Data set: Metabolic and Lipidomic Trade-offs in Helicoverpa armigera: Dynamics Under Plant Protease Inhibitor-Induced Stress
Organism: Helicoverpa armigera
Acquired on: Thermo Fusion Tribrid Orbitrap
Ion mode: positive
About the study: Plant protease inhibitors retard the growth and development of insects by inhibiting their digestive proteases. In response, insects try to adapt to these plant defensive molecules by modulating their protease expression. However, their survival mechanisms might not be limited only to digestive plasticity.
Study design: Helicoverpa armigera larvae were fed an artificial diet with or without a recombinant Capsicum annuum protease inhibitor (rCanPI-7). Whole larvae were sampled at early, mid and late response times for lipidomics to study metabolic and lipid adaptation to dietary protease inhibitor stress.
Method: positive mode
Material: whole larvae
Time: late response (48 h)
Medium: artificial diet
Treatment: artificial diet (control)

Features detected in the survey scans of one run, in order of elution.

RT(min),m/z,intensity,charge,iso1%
0.92,538.308,1.5e5,-,-
0.92,723.439,1.4e5,1,55
0.92,442.334,1.3e5,-,-
0.92,397.232,1.2e5,-,-
0.92,402.282,1.2e5,-,-
0.92,347.159,1.2e5,-,-
0.92,281.209,1.1e5,-,-
0.92,403.199,1.1e5,-,-
0.92,446.273,1.0e5,-,-
0.92,441.155,1.0e5,-,-
0.92,332.249,9.3e4,-,-
0.92,784.580,7.0e4,-,-
0.92,421.266,5.9e4,-,-
0.92,497.269,5.7e4,-,-
0.92,277.178,5.6e4,-,-
0.95,275.198,9.7e5,1,21
0.95,401.298,8.4e5,1,20
0.95,372.241,7.7e5,1,31
0.95,349.196,4.4e5,1,20
0.95,477.302,2.6e5,1,29
0.95,267.121,2.6e5,-,-
0.95,409.232,2.3e5,-,-
0.95,685.482,2.2e5,-,-
0.95,369.168,2.2e5,-,-
0.95,494.329,2.1e5,-,-
0.95,441.128,1.8e5,-,-
0.95,281.100,1.8e5,-,-
0.95,253.139,1.6e5,-,-
0.95,705.448,1.4e5,-,-
0.95,269.113,1.3e5,-,-
0.95,369.215,1.1e5,-,-
0.95,681.451,1.1e5,-,-
0.95,279.155,1.0e5,-,-
0.95,534.277,9.2e4,-,-
0.95,719.406,9.1e4,-,-
0.95,428.298,9.0e4,-,-
0.95,265.214,8.7e4,-,-
0.95,253.178,8.2e4,-,-
0.95,383.288,8.1e4,-,-
0.95,374.287,7.9e4,-,-
0.95,474.387,7.3e4,-,-
0.95,321.144,6.9e4,-,-
0.95,783.568,6.2e4,-,-
0.98,475.277,8.4e5,1,26
0.98,349.175,6.4e5,-,-
0.98,394.233,6.2e5,1,20
0.98,260.256,4.2e5,-,-
0.98,338.266,4.0e5,-,-
0.98,259.204,3.5e5,-,-
0.98,442.225,2.4e5,-,-
0.98,370.329,1.9e5,-,-
0.98,376.303,1.8e5,-,-
0.98,409.160,1.8e5,-,-
0.98,379.185,1.7e5,-,-
0.98,499.284,1.6e5,-,-
0.98,375.209,1.4e5,-,-
0.98,323.159,1.3e5,-,-
0.98,387.355,1.3e5,-,-
0.98,431.214,1.3e5,-,-
0.98,372.272,1.1e5,-,-
0.98,356.144,1.0e5,-,-
0.98,321.204,8.1e4,-,-
0.98,381.224,7.0e4,-,-
0.98,758.564,6.0e4,-,-
0.98,425.248,5.6e4,-,-
1.01,358.293,6.6e5,1,22
1.01,348.308,4.9e5,-,-
1.01,318.189,4.9e5,-,-
1.01,556.357,3.5e5,-,-
1.01,574.287,3.0e5,1,28
1.01,460.360,2.9e5,-,-
1.01,492.269,2.4e5,-,-
1.01,320.256,2.4e5,-,-
1.01,558.313,2.0e5,-,-
1.01,381.201,1.8e5,-,-
1.01,476.274,1.6e5,-,-
1.01,556.297,1.6e5,-,-
1.01,323.219,1.5e5,-,-
1.01,497.308,1.3e5,-,-
1.01,328.246,1.2e5,-,-
1.01,483.292,6.7e4,-,-
1.04,456.240,7.9e5,1,27
1.04,518.320,4.4e5,1,32
1.04,396.248,3.5e5,-,-
1.04,380.274,3.3e5,-,-
1.04,445.324,3.2e5,-,-
1.04,354.261,2.9e5,-,-
1.04,414.212,2.8e5,-,-
1.04,767.429,1.9e5,-,-
1.04,392.217,1.5e5,-,-
1.04,538.337,1.4e5,-,-
1.04,783.403,1.3e5,-,-
1.04,578.370,1.2e5,-,-
1.04,449.295,1.1e5,-,-
1.04,336.251,1.1e5,-,-
1.04,453.183,1.0e5,-,-
1.04,227.163,9.8e4,-,-
1.04,341.229,8.8e4,-,-
1.04,241.193,8.3e4,-,-
1.07,309.240,9.8e5,1,21
1.07,427.314,9.6e5,1,24
1.07,281.136,6.7e5,1,21
1.07,649.522,6.6e5,-,-
1.07,275.625,6.0e5,-,-
1.07,362.287,5.4e5,1,25
1.07,530.271,4.8e5,1,28
1.07,425.227,4.0e5,-,-
1.07,274.291,3.2e5,-,-
1.07,570.313,3.2e5,-,-
1.07,446.250,2.8e5,-,-
1.07,356.253,2.6e5,-,-
1.07,570.350,2.3e5,-,-
1.07,598.273,1.5e5,-,-
1.07,572.365,1.2e5,-,-
1.07,438.260,9.6e4,-,-
1.07,486.303,9.4e4,-,-
1.07,421.314,8.9e4,-,-
1.07,440.334,8.8e4,-,-
1.10,340.279,7.1e5,-,-
1.10,397.198,7.0e5,1,27
1.10,296.253,6.2e5,1,20
1.10,295.115,6.0e5,1,31
1.10,710.455,5.9e5,1,41
1.10,272.929,5.6e5,-,-
1.10,846.437,2.2e5,1,75
1.10,414.282,1.9e5,-,-
1.10,397.256,1.7e5,-,-
1.10,376.243,1.2e5,-,-
1.10,277.105,1.1e5,-,-
1.10,274.004,1.1e5,-,-
1.10,490.422,5.8e4,-,-
1.10,516.349,5.2e4,-,-
1.13,274.286,8.3e5,-,-
1.13,470.256,8.3e5,1,39
1.13,459.246,7.2e5,1,29
1.13,274.255,6.0e5,-,-
1.13,435.211,4.9e5,1,23
1.13,341.193,2.8e5,-,-
1.13,442.349,2.8e5,-,-
1.13,371.276,2.3e5,-,-
1.13,851.392,1.4e5,-,-
1.13,660.442,1.2e5,-,-
1.13,473.261,1.1e5,-,-
1.13,476.318,8.4e4,-,-
1.13,504.256,7.7e4,-,-
1.13,283.224,7.1e4,-,-
1.13,285.132,6.8e4,-,-
1.13,480.329,6.8e4,-,-
1.13,371.251,6.7e4,-,-
1.16,274.288,6.0e5,-,-
1.16,385.232,3.3e5,-,-
1.16,415.192,2.1e5,-,-
1.16,274.241,1.2e5,-,-
1.16,329.266,1.0e5,-,-
1.16,314.267,1.0e5,-,-
1.16,274.306,1.0e5,-,-
1.16,474.282,8.5e4,-,-
1.16,419.237,7.9e4,-,-
1.19,427.243,2.6e5,-,-
1.19,423.211,2.4e5,-,-
1.19,482.308,2.3e5,-,-
1.19,411.269,2.2e5,-,-
1.19,409.253,1.4e5,-,-
1.19,347.276,7.7e4,-,-
1.22,440.274,5.0e5,1,24
1.22,334.293,4.2e5,1,21
1.22,258.277,4.0e5,1,17
1.22,450.318,3.6e5,-,-
1.22,425.146,2.7e5,-,-
1.22,369.259,2.5e5,1,30
1.22,343.293,2.2e5,-,-
1.22,409.172,1.7e5,-,-
1.22,432.308,1.7e5,-,-
1.22,407.237,1.6e5,-,-
1.22,494.284,1.6e5,-,-
1.22,344.241,1.0e5,-,-
1.22,315.157,1.0e5,-,-
1.22,414.297,9.7e4,-,-
1.22,347.183,8.3e4,-,-
1.22,490.289,5.5e4,-,-
1.22,263.198,5.4e4,-,-
1.22,365.275,4.7e4,-,-
1.25,327.250,4.0e5,-,-
1.25,475.290,3.1e5,1,29
1.25,426.318,2.4e5,1,26
1.25,558.313,1.8e5,-,-
1.25,765.393,1.1e5,1,48
1.25,554.341,8.0e4,-,-
1.25,529.274,7.9e4,-,-
1.25,507.224,7.0e4,-,-
1.25,288.251,6.7e4,-,-
1.25,346.225,5.5e4,-,-
1.25,530.284,5.1e4,-,-
1.25,721.401,4.9e4,-,-
1.28,407.287,6.2e5,1,24
1.28,595.284,4.6e5,1,32
1.28,749.419,3.0e5,1,43
1.28,463.253,1.9e5,1,19
1.28,332.313,1.8e5,1,29
1.28,619.284,1.2e5,-,-
1.28,612.310,1.1e5,-,-
1.28,300.287,1.1e5,-,-
1.28,263.235,9.9e4,-,-
1.28,512.331,9.9e4,-,-
1.28,617.266,9.3e4,1,39
1.28,373.172,9.2e4,-,-
1.28,518.282,8.7e4,-,-
1.28,408.271,8.5e4,-,-
1.28,483.290,8.3e4,-,-
1.28,359.255,7.1e4,-,-
1.28,363.190,6.4e4,-,-
1.28,299.303,6.3e4,-,-
1.28,461.307,6.1e4,-,-
1.28,783.568,5.8e4,-,-
1.28,289.214,5.6e4,-,-
1.28,386.324,5.5e4,-,-
1.28,301.283,4.8e4,-,-
1.28,542.474,4.5e4,-,-
1.31,447.280,3.7e5,1,33
1.31,335.255,3.3e5,-,-
1.31,407.276,2.7e5,1,36
1.31,360.308,2.1e5,-,-
1.31,299.256,1.8e5,1,21
1.31,409.303,1.4e5,-,-
1.31,723.416,8.4e4,-,-
1.31,601.273,8.3e4,-,-
1.31,429.224,6.7e4,-,-
1.31,382.290,6.4e4,-,-
1.31,503.237,5.6e4,-,-
1.31,672.428,5.5e4,3,77
1.31,292.225,5.1e4,-,-
1.31,279.193,5.1e4,-,-
1.31,272.293,5.0e4,-,-
1.31,260.207,4.7e4,-,-
1.31,430.313,4.6e4,-,-
1.31,636.310,4.5e4,-,-
1.31,270.241,4.5e4,-,-
1.31,767.408,4.5e4,-,-
1.31,425.186,4.4e4,-,-
1.31,323.180,4.1e4,-,-
1.34,520.263,8.3e5,1,32
1.34,751.434,6.5e5,1,41
1.34,544.263,4.3e5,1,34
1.34,577.273,2.6e5,1,26
1.34,325.235,2.2e5,-,-
1.34,312.251,2.1e5,1,23
1.34,647.445,1.9e5,1,50
1.34,663.286,1.9e5,1,35
1.34,330.298,1.6e5,-,-
1.34,357.198,1.6e5,-,-
1.34,478.334,1.3e5,1,33
1.34,463.243,1.2e5,1,27
1.34,328.254,9.7e4,-,-
1.34,542.245,9.5e4,-,-
1.34,265.214,8.2e4,-,-
1.34,378.238,7.4e4,-,-
1.34,337.242,7.1e4,-,-
1.34,347.217,6.8e4,-,-
1.34,297.204,6.8e4,-,-
1.34,487.263,6.3e4,-,-
1.34,279.221,6.1e4,-,-
1.34,280.261,5.0e4,-,-
1.34,511.162,4.4e4,-,-
1.34,345.261,4.3e4,-,-
1.37,466.289,7.8e5,1,21
1.37,671.442,5.9e5,1,39
1.37,649.461,4.7e5,1,41
1.37,261.219,4.4e5,1,20
1.37,322.272,4.0e5,1,29
1.37,651.477,3.4e5,1,39
1.37,687.417,2.9e5,1,45
1.37,307.224,2.2e5,1,26
1.37,252.230,2.1e5,1,22
1.37,260.256,2.1e5,1,21
1.37,669.427,2.0e5,1,41
1.37,339.287,1.7e5,-,-
1.37,472.360,1.6e5,1,37
1.37,362.264,1.5e5,1,31
1.37,782.564,1.1e5,-,-
1.37,685.401,1.1e5,1,47
1.37,243.209,1.1e5,-,-
1.37,1007.667,8.7e4,-,-
1.37,357.272,5.7e4,-,-
1.37,693.425,4.9e4,-,-
1.37,488.272,4.8e4,-,-
1.37,566.245,4.7e4,-,-
1.37,786.595,4.3e4,-,-
1.40,673.458,9.4e5,1,45
1.40,516.305,4.9e5,1,31
1.40,454.290,4.2e5,1,22
1.40,689.433,3.7e5,1,37
1.40,332.277,2.7e5,1,16
1.40,520.298,2.7e5,1,24
1.40,409.278,2.4e5,1,22
1.40,375.188,2.0e5,-,-
1.40,447.269,1.8e5,1,21
1.40,987.702,1.4e5,1,48
1.40,985.686,1.3e5,-,-
1.40,463.302,1.2e5,1,31
1.40,437.323,1.0e5,-,-
1.40,1009.683,1.0e5,-,-
1.40,400.339,9.2e4,-,-
1.40,477.315,8.8e4,-,-
1.40,414.233,8.4e4,-,-
1.40,508.263,8.3e4,-,-
1.40,782.478,7.7e4,-,-
1.40,444.365,7.0e4,-,-
1.40,317.314,6.5e4,-,-
1.40,327.076,6.3e4,-,-
1.40,321.240,6.2e4,-,-
1.40,343.245,5.8e4,-,-
1.40,373.292,5.8e4,-,-
1.40,577.363,5.8e4,-,-
1.40,421.184,5.5e4,-,-
1.40,279.239,5.5e4,-,-
1.40,429.258,5.1e4,-,-
1.40,503.295,5.1e4,-,-
1.40,443.175,5.1e4,-,-
1.40,437.309,5.0e4,-,-
1.40,430.207,5.0e4,-,-
1.40,294.241,4.9e4,-,-
1.40,325.198,4.7e4,-,-
1.40,984.674,4.7e4,-,-
1.40,542.279,4.6e4,-,-
1.40,483.328,4.4e4,-,-
1.40,568.321,4.2e4,-,-
1.40,444.329,4.1e4,-,-
1.44,304.297,6.5e5,1,23
1.44,359.214,4.6e5,1,19
1.44,504.304,2.5e5,1,42
1.44,338.266,2.2e5,1,23
1.44,413.284,1.4e5,-,-
1.44,427.201,1.3e5,-,-
1.44,665.455,1.2e5,-,-
1.44,507.268,9.5e4,-,-
1.44,695.440,8.9e4,-,-
1.44,758.565,6.2e4,-,-
1.44,474.258,5.9e4,-,-
1.44,667.441,5.7e4,-,-
1.44,438.268,5.7e4,-,-
1.44,488.355,5.0e4,-,-
1.44,521.988,4.7e4,-,-
1.44,711.414,4.4e4,-,-
1.47,365.227,2.5e5,1,22
1.47,376.339,2.2e5,1,24
1.47,660.500,1.4e5,1,47
1.47,360.272,1.0e5,-,-
1.47,571.284,9.3e4,1,40
1.47,449.323,8.0e4,-,-
1.47,784.580,7.6e4,-,-
1.47,553.273,7.4e4,-,-
1.47,680.476,6.8e4,-,-
1.47,733.482,4.9e4,-,-
1.47,278.246,4.8e4,-,-
1.47,382.204,4.5e4,-,-
1.50,342.298,2.0e5,1,22
1.50,828.531,1.0e5,1,44
1.50,343.256,9.6e4,-,-
1.50,363.211,8.6e4,-,-
1.50,360.248,7.9e4,-,-
1.50,414.318,6.0e4,-,-
1.50,495.188,5.7e4,-,-
1.53,496.263,6.0e5,1,23
1.53,532.300,3.2e5,1,33
1.53,514.287,2.9e5,1,29
1.53,560.328,2.0e5,1,24
1.53,355.256,1.3e5,-,-
1.53,311.162,1.3e5,-,-
1.53,530.261,1.2e5,-,-
1.53,496.300,8.8e4,-,-
1.53,576.302,5.9e4,-,-
1.53,319.222,5.9e4,-,-
1.53,518.245,5.8e4,-,-
1.53,539.237,5.6e4,-,-
1.53,300.324,4.2e4,-,-
1.56,304.282,2.3e5,1,15
1.56,407.216,1.6e5,-,-
1.56,364.279,1.6e5,-,-
1.56,450.258,1.4e5,-,-
1.56,328.246,5.9e4,-,-
1.56,288.920,5.3e4,-,-
1.56,286.272,4.7e4,-,-
1.56,422.287,4.6e4,-,-
1.59,333.201,8.7e5,1,23
1.59,390.355,3.2e5,1,30
1.59,391.243,2.1e5,1,17
1.59,368.311,1.9e5,-,-
1.59,356.277,1.1e5,-,-
1.59,450.201,8.1e4,-,-
1.59,470.344,6.4e4,-,-
1.59,510.316,5.9e4,-,-
1.59,396.308,4.8e4,-,-
1.59,352.318,4.8e4,-,-
1.62,427.313,6.4e5,1,27
1.62,619.281,6.0e5,1,28
1.62,303.302,5.4e5,-,-
1.62,302.315,4.9e5,-,-
1.62,614.326,4.4e5,1,37
1.62,349.175,4.2e5,1,22
1.62,433.174,2.8e5,1,27
